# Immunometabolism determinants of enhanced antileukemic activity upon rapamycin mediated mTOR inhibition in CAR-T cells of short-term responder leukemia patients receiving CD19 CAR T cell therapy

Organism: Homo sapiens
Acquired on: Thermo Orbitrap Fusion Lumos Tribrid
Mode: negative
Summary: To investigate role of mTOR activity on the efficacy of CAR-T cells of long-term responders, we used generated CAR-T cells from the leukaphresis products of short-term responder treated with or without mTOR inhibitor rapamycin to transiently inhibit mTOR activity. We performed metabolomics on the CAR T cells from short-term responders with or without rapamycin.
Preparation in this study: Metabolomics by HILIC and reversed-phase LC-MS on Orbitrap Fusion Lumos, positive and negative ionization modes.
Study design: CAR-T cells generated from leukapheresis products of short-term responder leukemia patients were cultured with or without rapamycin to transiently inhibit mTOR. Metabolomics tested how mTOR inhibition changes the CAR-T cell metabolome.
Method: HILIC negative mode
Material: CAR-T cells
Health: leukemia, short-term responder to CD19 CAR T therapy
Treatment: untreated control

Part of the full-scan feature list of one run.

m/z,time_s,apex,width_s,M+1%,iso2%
325.148,84,1.9e5,4,-,-
227.038,84,1.6e5,4,-,-
405.268,84,9.8e4,4,-,-
255.106,84,9.6e4,5,-,-
309.153,84,8.9e4,5,-,-
71.999,84,7.7e4,32,-,-
287.964,84,7.0e4,5,-,-
97.041,84,6.7e4,20,-,-
118.918,84,5.6e4,15,-,-
401.310,84,5.0e4,6,-,-
277.181,84,4.9e5,12,19,-
166.994,84,1.1e5,356,-,-
255.088,84,1.0e5,6,-,-
313.275,84,6.1e4,6,-,-
241.181,85,2.1e5,6,-,-
114.921,85,4.7e4,19,-,-
96.960,85,4.6e4,14,-,-
180.034,85,1.1e5,10,-,-
311.132,85,8.5e4,6,-,-
299.259,86,4.6e5,6,-,-
180.957,86,1.4e5,17,-,-
204.973,86,5.4e4,14,-,-
290.969,87,5.6e5,6,14,-
146.966,87,4.1e5,3,-,-
213.023,87,3.5e5,6,-,-
99.020,87,3.4e5,2,-,-
227.165,87,2.3e5,7,-,-
160.937,87,1.7e5,10,-,-
257.176,87,1.6e5,5,-,-
143.991,87,1.2e5,5,-,-
161.914,87,2.1e5,5,-,-
300.263,88,9.0e4,8,-,-
452.411,88,7.3e4,9,-,-
285.244,88,1.7e5,5,-,-
221.082,88,1.2e5,21,-,-
112.990,88,1.2e5,11,-,-
124.991,88,5.3e4,5,-,-
240.970,88,4.8e4,12,-,-
184.992,89,1.4e5,6,-,-
171.012,89,1.3e5,6,-,-
